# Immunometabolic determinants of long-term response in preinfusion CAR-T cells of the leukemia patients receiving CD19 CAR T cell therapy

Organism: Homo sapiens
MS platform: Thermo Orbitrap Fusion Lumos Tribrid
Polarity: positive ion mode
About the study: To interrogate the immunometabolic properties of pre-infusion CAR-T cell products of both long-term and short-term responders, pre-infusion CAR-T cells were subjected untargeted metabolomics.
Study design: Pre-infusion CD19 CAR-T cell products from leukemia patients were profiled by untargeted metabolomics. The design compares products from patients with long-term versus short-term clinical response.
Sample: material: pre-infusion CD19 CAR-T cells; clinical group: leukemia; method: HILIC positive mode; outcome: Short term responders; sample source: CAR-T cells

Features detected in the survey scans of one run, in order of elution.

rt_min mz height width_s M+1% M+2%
7.37 129.102 3.3e5 37 - -
7.38 536.165 6.0e5 122 - -
7.38 83.060 5.9e5 9 9 -
7.38 96.044 3.1e5 49 - -
7.41 324.922 1.3e5 15 - -
7.41 83.060 5.8e5 7 - -
7.41 127.087 2.7e5 32 - -
7.42 131.118 1.0e6 23 - -
7.42 87.092 3.9e5 7 - -
7.42 113.071 2.1e5 15 - -
7.43 97.076 4.0e5 21 - -
7.43 462.920 1.6e5 13 - -
7.44 110.027 4.0e5 4 - -
7.44 126.022 1.3e5 6 - -
7.44 139.123 1.0e5 71 - -
7.45 153.991 2.9e5 5 - -
7.45 169.986 1.3e5 6 - -
7.45 235.994 1.2e5 5 - -
7.46 242.973 1.1e5 22 - -
7.47 326.976 2.3e5 26 - -
7.47 267.009 1.8e5 26 - -
7.50 128.953 1.8e5 22 - -
7.51 302.940 5.3e5 28 - -
7.51 125.107 3.1e5 37 - -
7.51 131.081 3.4e5 11 - -
7.52 83.060 6.1e5 6 - -
7.53 97.076 3.5e5 2 - -
7.54 362.906 9.4e4 26 - -
7.55 87.092 4.1e5 9 - -
7.56 97.076 3.7e5 4 - -
7.56 184.095 1.1e5 8 - -
7.57 107.967 2.7e5 14 - -
7.57 380.917 2.0e5 26 30 -
7.57 338.870 1.8e5 26 23 -
7.57 356.881 1.4e5 18 - -
7.57 416.847 1.0e5 6 - -
7.58 124.052 4.1e5 29 9 -
7.58 82.945 9.3e4 26 - -
7.58 303.940 9.2e4 23 - -
7.58 134.019 1.6e5 8 - -
7.60 176.029 1.4e5 8 - -
7.61 132.065 5.0e5 4 - -
7.64 83.060 5.7e5 7 - -
7.64 146.092 2.7e5 7 - -
7.64 80.948 2.2e5 28 - -
7.64 404.953 1.6e5 27 - -
7.64 90.055 1.4e5 10 - -
7.64 195.138 9.0e4 113 - -
7.65 87.092 4.5e5 7 - -
7.65 80.131 3.4e5 14 - -
7.65 107.967 2.4e5 3 - -
7.65 154.059 1.5e5 8 - -
7.65 178.123 1.1e5 96 - -
7.66 242.115 6.4e5 10 9 -
7.66 164.930 2.8e5 27 - -
7.66 264.097 2.0e5 12 - -
7.66 176.041 1.2e5 8 - -
7.67 130.159 9.9e5 19 - -
7.67 188.103 1.4e5 8 - -
7.68 124.052 3.8e5 3 - -
7.70 115.050 1.0e5 116 - -
7.73 162.907 2.0e5 28 - -
7.73 236.998 1.5e5 19 - -
7.73 131.118 1.0e6 15 - -
7.73 87.092 4.1e5 6 - -
7.73 107.967 2.8e5 5 - -
7.74 130.159 1.0e6 2 - -
7.74 124.052 4.4e5 5 - -
7.75 225.208 4.9e5 47 - -
7.75 97.076 3.8e5 7 - -
7.76 83.060 5.7e5 7 - -
7.77 127.087 2.9e5 13 - -
7.77 107.967 2.7e5 7 - -
7.78 217.062 3.6e5 4 - -
7.78 195.080 3.2e5 5 - -
7.78 239.044 1.7e5 4 - -
7.79 142.948 3.3e5 27 - -
7.79 178.284 1.5e5 3 - -
7.83 393.054 2.3e5 8 15 -
7.84 164.029 1.4e5 6 - -
7.84 420.073 1.1e5 8 - -
7.85 122.096 7.7e5 52 - -
7.85 90.055 6.4e5 3 - -
7.85 97.076 4.2e5 2 - -
7.85 80.049 2.0e5 95 - -
7.85 417.098 9.3e4 11 - -
7.86 80.131 3.0e5 30 - -
7.86 160.133 2.5e5 7 - -
7.86 117.066 1.8e5 9 - -
7.86 118.065 9.4e4 100 - -
7.88 450.083 3.9e5 10 16 -
7.88 369.076 2.2e5 5 - -
7.88 423.064 8.4e5 11 - -
7.88 129.066 4.4e5 8 - -
7.88 120.066 4.0e5 9 - -
7.88 347.094 4.0e5 6 - -
7.88 264.159 1.9e5 79 - -
7.88 123.080 1.7e5 95 - -
7.88 98.984 1.1e5 20 - -
7.89 104.071 6.8e5 10 7 -
